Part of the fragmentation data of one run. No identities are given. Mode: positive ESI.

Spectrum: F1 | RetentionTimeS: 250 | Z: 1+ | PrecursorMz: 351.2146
│ m/e │ Abundance │
│ 86.097 │ 4 │
│ 162.055 │ 81 │
│ 190.050 │ 19 │
│ 208.061 │ 4 │
│ 252.235 │ 4 │
│ 271.060 │ 6 │
│ 351.215 │ 100 │
$$$$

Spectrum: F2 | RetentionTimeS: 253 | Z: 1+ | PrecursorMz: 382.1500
│ m/e │ Abundance │
│ 70.065 │ 4 │
│ 182.050 │ 71 │
│ 194.050 │ 39 │
│ 250.112 │ 100 │
│ 382.155 │ 47 │
$$$$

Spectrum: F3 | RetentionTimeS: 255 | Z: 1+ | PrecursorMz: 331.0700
│ m/e │ Abundance │
│ 228.048 │ 100 │
│ 229.051 │ 6 │
│ 274.053 │ 21 │
$$$$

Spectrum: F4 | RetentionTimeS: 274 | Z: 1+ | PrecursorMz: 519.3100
│ m/e │ Abundance │
│ 86.096 │ 6 │
│ 148.004 │ 6 │
│ 447.293 │ 100 │
│ 448.297 │ 9 │
│ 519.314 │ 93 │
$$$$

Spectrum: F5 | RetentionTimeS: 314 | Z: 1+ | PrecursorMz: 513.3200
│ m/e │ Abundance │
│ 86.097 │ 4 │
│ 102.905 │ 2 │
│ 168.954 │ 2 │
│ 209.116 │ 3 │
│ 229.190 │ 3 │
│ 303.816 │ 3 │
│ 327.193 │ 13 │
│ 418.160 │ 3 │
│ 440.363 │ 3 │
│ 513.320 │ 100 │
$$$$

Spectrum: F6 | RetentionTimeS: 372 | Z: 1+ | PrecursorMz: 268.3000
│ m/e │ Abundance │
│ 83.086 │ 5 │
│ 86.096 │ 5 │
│ 96.110 │ 5 │
│ 104.107 │ 9 │
│ 131.002 │ 5 │
│ 143.137 │ 5 │
│ 158.040 │ 6 │
│ 184.074 │ 7 │
│ 238.853 │ 5 │
│ 268.300 │ 100 │
$$$$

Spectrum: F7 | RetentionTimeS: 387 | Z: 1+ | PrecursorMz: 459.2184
│ m/e │ Abundance │
│ 136.931 │ 9 │
│ 154.942 │ 27 │
│ 172.953 │ 86 │
│ 190.963 │ 36 │
│ 210.968 │ 11 │
│ 228.979 │ 9 │
│ 417.239 │ 9 │
│ 441.207 │ 29 │
│ 459.219 │ 100 │
$$$$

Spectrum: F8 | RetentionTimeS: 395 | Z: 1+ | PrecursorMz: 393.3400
│ m/e │ Abundance │
│ 57.070 │ 4 │
│ 123.044 │ 100 │
│ 137.060 │ 4 │
│ 375.327 │ 12 │
$$$$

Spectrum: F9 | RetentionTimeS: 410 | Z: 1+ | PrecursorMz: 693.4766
│ m/e │ Abundance │
│ 70.065 │ 8 │
│ 86.097 │ 14 │
│ 120.081 │ 8 │
│ 129.102 │ 9 │
│ 278.268 │ 7 │
│ 561.219 │ 7 │
│ 693.476 │ 100 │
$$$$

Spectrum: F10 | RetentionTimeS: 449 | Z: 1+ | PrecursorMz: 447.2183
│ m/e │ Abundance │
│ 136.076 │ 75 │
│ 137.079 │ 8 │
│ 165.055 │ 31 │
│ 168.958 │ 11 │
│ 172.953 │ 10 │
│ 182.081 │ 45 │
│ 186.968 │ 100 │
│ 204.979 │ 28 │
│ 433.204 │ 10 │
│ 447.219 │ 13 │
$$$$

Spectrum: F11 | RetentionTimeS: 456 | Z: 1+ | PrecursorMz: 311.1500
│ m/e │ Abundance │
│ 131.000 │ 31 │
│ 143.000 │ 22 │
│ 157.016 │ 17 │
│ 170.995 │ 15 │
│ 174.990 │ 60 │
│ 185.011 │ 31 │
│ 189.006 │ 100 │
│ 199.026 │ 8 │
│ 203.022 │ 41 │
│ 309.135 │ 8 │
$$$$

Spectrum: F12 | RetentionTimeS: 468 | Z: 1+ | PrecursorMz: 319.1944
│ m/e │ Abundance │
│ 56.965 │ 20 │
│ 59.050 │ 3 │
│ 64.894 │ 2 │
│ 75.082 │ 2 │
│ 103.074 │ 3 │
│ 107.905 │ 3 │
│ 113.075 │ 2 │
│ 127.959 │ 3 │
│ 165.893 │ 3 │
│ 319.195 │ 100 │
$$$$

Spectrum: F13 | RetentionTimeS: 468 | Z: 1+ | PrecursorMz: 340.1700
│ m/e │ Abundance │
│ 159.011 │ 18 │
│ 176.986 │ 46 │
│ 185.027 │ 19 │
│ 187.007 │ 27 │
│ 191.001 │ 100 │
│ 192.004 │ 20 │
│ 205.017 │ 33 │
│ 227.038 │ 30 │
│ 241.053 │ 29 │
│ 340.167 │ 17 │
$$$$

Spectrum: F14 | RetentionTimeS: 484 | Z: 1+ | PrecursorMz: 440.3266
│ m/e │ Abundance │
│ 69.934 │ 5 │
│ 94.070 │ 5 │
│ 158.034 │ 11 │
│ 212.782 │ 6 │
│ 305.280 │ 5 │
│ 314.204 │ 6 │
│ 353.241 │ 6 │
│ 440.326 │ 100 │
$$$$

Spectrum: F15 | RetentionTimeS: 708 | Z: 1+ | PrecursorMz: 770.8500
│ m/e │ Abundance │
│ 90.977 │ 48 │
│ 158.964 │ 54 │
│ 226.952 │ 100 │
│ 362.927 │ 16 │
│ 430.914 │ 6 │
$$$$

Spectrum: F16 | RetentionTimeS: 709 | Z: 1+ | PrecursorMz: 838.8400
│ m/e │ Abundance │
│ 90.977 │ 39 │
│ 158.964 │ 47 │
│ 226.952 │ 100 │
│ 294.939 │ 5 │
│ 362.927 │ 18 │
│ 430.915 │ 13 │
$$$$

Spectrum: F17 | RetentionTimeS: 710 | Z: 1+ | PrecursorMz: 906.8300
│ m/e │ Abundance │
│ 90.977 │ 35 │
│ 158.964 │ 43 │
│ 226.952 │ 100 │
│ 362.927 │ 25 │
│ 430.914 │ 17 │
$$$$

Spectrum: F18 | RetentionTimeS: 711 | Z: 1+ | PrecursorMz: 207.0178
│ m/e │ Abundance │
│ 115.964 │ 100 │
│ 116.972 │ 6 │
│ 133.975 │ 43 │
│ 156.991 │ 5 │
│ 165.991 │ 7 │
│ 184.002 │ 14 │
$$$$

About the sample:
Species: Mus musculus
Instrument: Q Exactive
Sample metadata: material: caecum; extract: methanol-water (1:1); method: reverse phase C18, positive ESI, Q Exactive
Title: ABX 3D Mouse Plates 1-16
